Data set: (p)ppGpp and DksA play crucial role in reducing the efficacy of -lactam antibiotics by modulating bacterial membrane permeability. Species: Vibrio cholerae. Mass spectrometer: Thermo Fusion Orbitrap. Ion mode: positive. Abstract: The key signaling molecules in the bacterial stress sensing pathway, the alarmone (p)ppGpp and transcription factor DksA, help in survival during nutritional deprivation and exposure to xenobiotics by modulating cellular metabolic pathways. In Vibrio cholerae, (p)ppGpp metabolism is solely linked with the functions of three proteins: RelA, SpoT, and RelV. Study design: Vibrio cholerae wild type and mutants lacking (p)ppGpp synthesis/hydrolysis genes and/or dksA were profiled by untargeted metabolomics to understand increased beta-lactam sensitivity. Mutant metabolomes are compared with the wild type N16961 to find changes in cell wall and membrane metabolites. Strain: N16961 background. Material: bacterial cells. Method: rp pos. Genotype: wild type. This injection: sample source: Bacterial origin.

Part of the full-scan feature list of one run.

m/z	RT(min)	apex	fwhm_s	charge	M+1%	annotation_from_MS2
289.1411	9.96	8.2e4	7	-	-
301.1773	9.99	4.6e5	7	-	-
299.1616	9.99	9.9e4	7	-	-
209.1537	9.99	8.3e4	9	-	-
247.1695	9.99	5.4e4	14	-	-
277.1799	10.01	8.0e5	7	-	-	C17H25O3+
283.2243	10.01	2.6e5	191	-	-	C15H32NaO3+
291.1957	10.01	9.4e4	11	-	-
221.1173	10.01	8.7e4	9	-	-
218.1540	10.01	6.5e4	7	-	-
381.2612	10.01	6.2e4	9	-	-
568.5664	10.01	6.1e4	49	1	47
235.1694	10.04	1.4e6	7	1	15
193.1588	10.04	1.2e6	12	1	13	C13H21O+
215.1407	10.04	3.7e5	11	1	16
257.1511	10.04	8.7e4	9	-	-
205.9877	10.04	5.3e4	342	-	-
249.1850	10.07	4.0e5	7	-	-	C16H25O2+
267.1566	10.07	1.1e5	14	-	-
219.1744	10.07	9.7e4	28	-	-
271.1669	10.07	8.2e4	7	-	-
275.2008	10.07	7.0e4	35	-	-
340.3574	10.07	5.8e4	18	1	24
316.3092	10.10	7.7e5	9	2	39
337.2349	10.10	2.3e5	7	1	18
346.3468	10.10	1.4e5	11	-	-
163.1118	10.10	1.3e5	14	-	-
634.4441	10.10	1.0e5	30	1	46
237.1850	10.10	1.0e5	9	-	-
233.1538	10.10	1.0e5	7	-	-
332.2796	10.10	8.1e4	9	-	-
510.4154	10.10	6.3e4	5	-	-
288.2534	10.10	6.1e4	9	-	-
200.2010	10.13	1.2e6	7	1	13
284.3312	10.13	3.1e5	7	1	25
222.1828	10.13	1.3e5	5	-	-
281.1723	10.13	9.7e4	20	-	-
365.1360	10.13	8.9e4	7	-	-
298.3469	10.16	5.0e4	9	-	-
311.1264	10.19	5.4e5	9	-	-
242.2842	10.19	4.0e5	5	-	-	C16H36N+
267.1720	10.19	3.5e5	7	-	-
289.1539	10.19	1.9e5	7	-	-
191.1431	10.19	1.5e5	9	-	-
337.1357	10.19	8.1e4	7	-	-
150.1125	10.19	7.5e4	154	-	-
300.2898	10.19	6.3e4	9	-	-
163.0795	10.19	5.6e4	118	-	-
412.3786	10.19	5.4e4	12	-	-
301.1412	10.22	4.1e6	7	1	18
279.1593	10.22	3.8e6	7	1	17	C16H23O4+
149.0234	10.22	5.7e5	9	-	-
304.2999	10.22	5.3e5	11	1	20
163.0390	10.22	1.5e5	9	-	-
181.0496	10.22	1.1e5	12	-	-
217.1588	10.22	1.0e5	12	1	19
324.2170	10.22	1.0e5	9	-	-
315.1566	10.22	7.1e4	9	-	-
352.2483	10.22	6.6e4	5	-	-
388.3422	10.22	5.2e4	9	-	-
205.0860	10.25	4.4e5	9	1	13	C12H13O3+
74.0966	10.25	2.4e5	150	1	5
207.1744	10.25	8.7e4	27	-	-
366.2276	10.25	7.6e4	12	-	-
243.1355	10.25	6.3e4	9	-	-
371.1830	10.25	5.0e4	9	-	-
360.3625	10.28	5.4e5	7	1	28	C25H46N [M]+
371.3268	10.28	5.3e5	5	-	-	C21H43N2O3+
272.2220	10.28	2.4e5	5	-	-
293.2085	10.28	1.8e5	12	1	17
271.2268	10.28	1.5e5	11	-	-
285.2425	10.28	9.1e4	14	-	-
315.1958	10.28	4.9e4	9	-	-
343.1315	10.31	3.7e5	11	1	17
321.1496	10.31	2.9e5	11	1	14
195.1743	10.31	8.0e4	9	-	-
401.0901	10.31	6.2e4	11	-	-
177.1638	10.31	6.2e4	9	-	-
289.2163	10.31	5.1e4	25	-	-
401.1671	10.31	5.1e4	11	-	-
417.1394	10.31	4.8e4	11	-	-
271.1694	10.34	3.5e5	5	-	-	C18H23O2+
228.1958	10.34	9.0e4	11	-	-
313.2350	10.34	5.4e4	12	-	-
408.3086	10.34	5.3e4	9	-	-
426.2616	10.37	8.7e5	5	1	20
255.2319	10.37	1.2e5	19	-	-	C16H31O2+
215.1254	10.37	1.1e5	183	-	-
357.2611	10.37	7.4e4	9	-	-
401.2875	10.37	6.0e4	9	-	-
295.2241	10.37	5.7e4	9	-	-
256.2999	10.37	5.5e4	9	-	-
79.0214	10.40	3.2e5	173	-	-
427.3783	10.40	9.7e4	18	1	27
484.3846	10.40	7.8e4	9	-	-
528.4107	10.40	7.4e4	11	-	-
445.3137	10.40	7.0e4	7	-	-
489.3400	10.40	6.5e4	9	-	-
572.4370	10.40	6.2e4	11	-	-
440.3583	10.40	5.0e4	9	-	-
651.5670	10.43	7.0e5	23	1	41	C39H75N2O5+
221.1900	10.43	2.1e5	7	-	-
704.4862	10.43	1.4e5	16	1	41
449.3603	10.43	8.5e4	16	1	32
243.1721	10.43	7.1e4	9	-	-
315.1934	10.43	5.7e4	9	-	-
429.7918	10.43	4.8e4	9	-	-
354.4095	10.46	3.9e5	5	-	-	C24H52N+
315.1567	10.46	3.6e5	7	1	17	C17H24NaO4+
293.1748	10.46	3.1e5	9	1	17
469.3289	10.49	6.6e4	18	-	-
205.1588	10.52	1.2e6	7	1	16	C14H21O+
474.2592	10.52	8.9e5	7	1	23	C21H42NO7P [M+Na]+
123.0805	10.52	2.9e5	7	-	-	C8H11O+
245.6158	10.52	1.7e5	7	-	-
496.2416	10.52	1.5e5	5	1	25
312.3625	10.52	8.9e4	9	-	-
452.2774	10.55	7.4e6	7	1	23	LPE 16:1, C21H42NO7P [M+H]+
384.3474	10.55	3.4e6	11	1	24	C23H46NO3+
406.3293	10.55	1.2e6	11	1	25	C23H45NNaO3+
338.3418	10.55	1.1e6	12	1	26	C22H44NO+
270.3156	10.55	6.9e5	7	-	-	C18H40N+
786.4357	10.55	1.0e5	5	1	38
447.3469	10.55	9.7e4	18	1	30
545.4162	10.55	9.4e4	9	1	31
789.6693	10.55	7.4e4	9	-	-
281.2476	10.55	6.8e4	11	-	-
335.1653	10.58	5.5e5	11	1	17
311.2581	10.58	2.8e5	9	1	19	C19H35O3+
483.2719	10.58	2.7e5	7	1	26	C22H43O9P [M+H]+
505.2538	10.58	2.6e5	7	1	25	C22H43O9P [M+Na]+
465.2613	10.58	1.3e5	7	1	25
287.2007	10.58	8.6e4	16	1	21
330.2098	10.58	6.1e4	12	-	-
416.3735	10.58	5.8e4	7	-	-
357.1471	10.60	5.2e5	12	1	18
286.3105	10.60	1.4e5	7	-	-
431.1550	10.60	6.7e4	12	-	-
377.1969	10.60	6.7e4	7	-	-
415.1826	10.60	6.5e4	12	-	-
691.3050	10.60	6.5e4	9	1	38
355.2149	10.60	6.5e4	7	-	-
669.3231	10.60	6.2e4	11	1	38
415.1058	10.60	6.0e4	19	-	-
309.2036	10.63	5.2e5	9	1	15
304.2483	10.63	1.3e5	9	-	-	C16H34NO4+
287.2217	10.63	1.3e5	11	-	-	2,2,4-Trimethyl-1,3-pentadienol diisobutyrate, C16H30O4 [M+H]+
575.4896	10.63	7.4e4	11	1	33
580.4450	10.63	6.7e4	11	1	34
531.4079	10.63	6.4e4	16	1	35
319.2241	10.63	4.9e4	14	-	-
293.2086	10.66	4.6e5	7	-	-
284.2948	10.66	1.4e5	7	-	-
259.2056	10.69	4.2e5	7	1	18	C18H27O+
281.1875	10.69	1.5e5	5	-	-
272.2584	10.69	5.9e4	7	-	-
421.2230	10.69	5.5e4	9	-	-
319.2843	10.69	4.8e4	11	-	-
307.1905	10.72	1.3e5	9	1	18	C18H27O4+
329.1724	10.72	1.2e5	9	-	-
228.1958	10.72	5.8e4	11	-	-
399.3583	10.75	1.1e6	5	1	24
228.2322	10.75	1.3e5	7	-	-
381.2976	10.75	5.1e4	11	-	-
299.2581	10.78	2.6e5	11	1	21	C18H35O3+
321.2400	10.78	2.3e5	9	1	18
371.2581	10.78	1.5e5	5	-	-
313.2738	10.78	1.2e5	12	-	-	C19H37O3+
323.2193	10.78	1.2e5	9	-	-
275.2008	10.78	6.2e4	9	-	-
303.2319	10.81	1.1e5	9	-	-
502.3164	10.84	6.1e5	7	-	-	C29H44NO6+
507.2717	10.84	3.3e5	7	-	-
283.2632	10.84	3.0e5	11	1	20
485.2897	10.84	2.7e5	7	-	-
323.2557	10.84	1.7e5	11	1	24
339.1577	10.84	9.8e4	7	-	-
594.5821	10.84	5.6e4	35	-	-
366.3731	10.87	1.4e5	12	1	24
200.2009	10.87	8.3e4	9	-	-
608.4286	10.87	5.8e4	11	1	36
634.4527	10.90	1.6e5	9	1	40	C33H64NO10+
546.4001	10.90	1.6e5	9	1	32
590.4263	10.90	1.4e5	9	1	42
678.4798	10.90	1.2e5	7	1	39
507.3292	10.90	1.2e5	9	1	28
502.3738	10.90	1.2e5	7	1	34
463.3029	10.90	1.1e5	7	-	-
722.5047	10.90	1.0e5	7	1	44
419.2769	10.90	9.0e4	9	-	-
551.3555	10.90	8.5e4	9	1	36
595.3817	10.90	8.5e4	9	-	-
458.3476	10.90	8.2e4	7	-	-
639.4080	10.90	7.9e4	9	1	33
766.5306	10.90	7.1e4	9	-	-
683.4341	10.90	6.9e4	9	-	-
438.7865	10.90	5.0e4	7	-	-
727.4600	10.90	4.9e4	9	-	-
349.1808	10.93	4.5e5	14	1	20
371.1628	10.93	4.2e5	14	1	20
261.2213	10.93	1.8e5	30	1	15	C18H29O+
344.2254	10.93	6.2e4	11	-	-
466.2929	10.93	6.1e4	14	-	-
316.3092	10.96	9.0e4	14	2	38
663.4535	10.96	8.8e4	80	-	-
429.1215	10.96	5.8e4	18	-	-
429.1983	10.96	5.6e4	14	1	25
310.3104	10.99	1.3e5	7	-	-
376.1740	10.99	1.0e5	12	1	26
186.0042	10.99	8.8e4	11	-	-
302.7673	10.99	8.2e4	7	-	-
168.9777	10.99	4.8e4	11	-	-
512.4157	11.02	2.8e5	9	1	26	C26H58NO8+
468.3895	11.02	2.5e5	9	1	24
556.4419	11.02	2.0e5	9	1	34
429.3188	11.02	1.9e5	7	-	-
473.3449	11.02	1.8e5	9	1	24
600.4682	11.02	1.6e5	9	1	29
517.3711	11.02	1.3e5	9	1	32
424.3633	11.02	1.3e5	9	1	20
428.3371	11.02	1.2e5	7	-	-
561.3973	11.02	1.0e5	9	-	-
644.4945	11.02	8.9e4	9	1	37
605.4236	11.02	8.2e4	9	-	-
451.3631	11.02	8.0e4	9	1	24
495.3893	11.02	6.8e4	7	-	-
688.5205	11.02	4.9e4	9	-	-
219.1744	11.05	1.1e5	9	-	-
496.3398	11.05	8.5e4	9	-	-
336.3262	11.05	5.8e4	9	-	-
454.2931	11.08	1.3e7	7	1	23
476.2749	11.08	1.3e6	7	1	24	LPE 16:0, C21H44NO7P [M+Na]+
381.2976	11.08	1.1e6	7	1	22
246.6236	11.08	2.6e5	7	-	-
376.3422	11.08	2.2e5	7	-	-
498.2568	11.08	1.8e5	7	-	-
359.3156	11.08	1.7e5	7	-	-	C21H43O4+
436.2823	11.08	1.1e5	7	-	-
522.2679	11.08	7.7e4	7	-	-
538.2454	11.08	7.1e4	7	-	-
235.2057	11.08	7.0e4	11	-	-
443.2681	11.08	6.2e4	7	-	-
338.3419	11.11	1.4e7	9	1	24	C22H44NO+
360.3239	11.11	2.4e6	9	1	23
675.6763	11.11	2.6e5	7	1	45	C44H87N2O2+
416.3558	11.11	1.8e5	9	1	27
677.5828	11.11	8.3e4	16	1	58
321.3153	11.11	5.6e4	7	-	-
422.2943	11.13	1.3e5	9	-	-
292.2847	11.13	6.8e4	9	-	-
640.6238	11.13	6.7e4	16	1	54
341.2663	11.16	2.9e5	7	-	-
385.2925	11.16	2.7e5	7	-	-
429.3188	11.16	1.9e5	7	-	-
380.3371	11.16	1.7e5	9	-	-
319.2844	11.16	1.5e5	7	-	-
336.3109	11.16	1.4e5	11	-	-
363.3105	11.16	1.2e5	9	-	-
524.2726	11.19	1.5e5	7	-	-
247.2057	11.19	8.2e4	9	-	-
682.4419	11.19	7.2e4	14	1	42
480.3087	11.22	7.3e6	7	1	25	LPE 18:1, C23H46NO7P [M+H]+
502.2904	11.22	8.6e5	7	1	24	LPE 18:1, C23H46NO7P [M+Na]+
660.4598	11.22	7.0e5	14	1	39	PE 30:2, C35H66NO8P [M+H]+
494.5659	11.22	2.6e5	18	1	37
259.6314	11.22	2.3e5	7	2	28
653.5827	11.22	1.0e5	18	1	44
349.7071	11.22	5.6e4	11	2	40
548.2832	11.22	4.9e4	7	-	-
485.2873	11.25	4.7e5	7	1	23	C22H46O9P+
507.2693	11.25	3.6e5	7	1	22	C22H45NaO9P+
467.2768	11.25	3.2e5	7	1	22
283.2031	11.25	9.2e4	7	-	-
449.2662	11.25	8.1e4	7	-	-
529.2511	11.25	7.3e4	7	-	-
129.0303	11.28	1.0e5	118	-	-
363.1964	11.28	1.0e5	16	1	21
385.1784	11.31	1.1e5	18	1	23
596.5978	11.34	2.6e6	19	1	41	C38H78NO3+
427.3895	11.34	6.1e5	7	-	-
482.4051	11.34	2.8e5	9	1	24	C25H56NO7+
443.3344	11.34	2.6e5	9	1	22
526.4314	11.34	2.5e5	9	1	26
438.3790	11.34	1.9e5	9	1	24
487.3606	11.34	1.8e5	11	1	32
570.4577	11.34	1.7e5	11	1	32	C29H64NO9+
399.3081	11.34	1.4e5	9	-	-
394.3528	11.34	1.2e5	9	-	-
311.1642	11.34	1.1e5	7	-	-
531.3869	11.34	1.0e5	11	1	30
614.4839	11.34	1.0e5	9	1	37
465.3787	11.34	9.2e4	9	1	28
575.4130	11.34	8.4e4	9	1	31
377.3262	11.34	7.6e4	9	-	-
355.2818	11.34	6.9e4	9	-	-
421.3525	11.34	6.8e4	11	-	-
658.5102	11.34	6.0e4	11	1	36
619.4392	11.34	5.5e4	11	1	32
509.4049	11.34	5.3e4	11	1	28
291.1956	11.37	1.2e5	7	-	-	C18H27O3+
300.2898	11.37	8.8e4	7	-	-
179.0703	11.37	8.6e4	9	-	-
356.3523	11.40	2.2e5	9	1	25	C22H46NO2+
378.3345	11.40	7.8e4	7	-	-
410.4722	11.40	5.2e4	9	-	-
256.2635	11.43	5.7e5	7	-	-	Palmitamide, C16H33NO [M+H]+
511.3031	11.43	3.3e5	9	1	27
533.2850	11.43	2.3e5	9	1	30
493.2925	11.43	1.8e5	9	1	31
670.4679	11.43	1.6e5	12	1	48	C40H64NO7+
675.4232	11.43	6.4e4	12	1	36
475.2820	11.43	5.7e4	9	-	-
549.2499	11.43	5.4e4	7	-	-
555.2670	11.43	5.0e4	9	-	-
568.5664	11.46	7.1e4	14	1	33
434.3242	11.46	5.6e4	9	-	-
101.0962	11.49	3.3e5	72	1	8	C6H13O+
494.3242	11.49	2.7e5	5	1	28
162.9914	11.49	8.0e4	25	-	-
336.3262	11.52	1.6e5	7	1	20
259.2057	11.55	4.3e5	16	1	20	C18H27O+
87.0806	11.58	2.3e5	101	-	-	C5H11O+
228.2322	11.64	4.9e5	7	1	15	C14H30NO+
339.1843	11.64	2.9e5	7	1	19
441.2976	11.64	6.8e4	71	1	34
293.1788	11.64	5.8e4	5	-	-
634.4441	11.67	1.8e5	12	1	38	PE 28:1, C33H64NO8P [M+H]+
391.2844	11.69	1.1e6	9	1	27
353.2662	11.69	3.7e5	7	1	21
282.2792	11.69	2.3e5	7	1	16
162.9914	11.69	1.2e5	12	-	-
415.2368	11.69	6.3e4	7	-	-
331.2843	11.69	5.8e4	7	-	-
348.3109	11.69	5.4e4	7	-	-
304.2611	11.69	5.2e4	7	-	-
413.2663	11.72	8.3e5	11	1	28
475.2368	11.72	4.9e4	11	-	-
134.9587	11.75	5.7e4	97	-	-
540.4470	11.78	4.9e4	11	-	-
101.0033	11.81	1.6e5	161	1	11
166.9849	11.81	1.4e5	115	-	-
101.0085	11.81	1.2e5	76	1	14
168.9803	11.81	5.3e4	92	-	-
457.3500	11.81	5.0e4	11	-	-
496.4209	11.81	4.9e4	9	-	-
116.9860	11.84	2.5e6	46	1	2
84.9599	11.84	8.7e5	46	-	-
133.0347	11.84	5.1e5	162	1	4
119.0190	11.84	1.7e5	171	1	13
162.9737	11.84	8.8e4	37	-	-
125.9863	11.84	7.2e4	46	-	-
134.0354	11.84	6.9e4	162	-	-
88.9911	11.84	6.0e4	40	-	-
297.2400	11.87	4.7e5	189	1	17	C16H34NaO3+
301.1686	11.87	2.5e5	48	1	17
102.9704	11.87	2.1e5	44	-	-
162.9914	11.90	2.0e5	12	-	-
149.0123	11.93	9.7e5	46	-	-
134.9966	11.96	7.6e5	49	-	-
136.0734	11.96	1.1e5	201	-	-
148.9758	11.96	7.7e4	35	-	-
130.9652	11.96	7.4e4	49	-	-
172.9787	11.96	6.2e4	37	-	-
120.9808	11.96	5.9e4	48	-	-
120.9788	11.96	5.6e4	40	-	-
140.9525	11.99	1.2e5	35	-	-
141.0139	11.99	9.4e4	65	-	-
103.9782	11.99	7.2e4	46	-	-
142.9494	11.99	6.4e4	35	1	18
155.0295	12.02	2.3e5	63	-	-
127.0346	12.02	2.1e5	67	-	-
123.0033	12.02	5.8e4	62	-	-
184.0580	12.10	6.7e4	62	-	-
153.0339	12.25	1.2e5	58	-	-
181.0287	12.34	1.0e5	56	-	-
149.0027	12.43	6.1e5	65	-	-
125.0390	12.43	2.4e5	64	-	-
167.0131	12.46	1.4e5	69	-	-
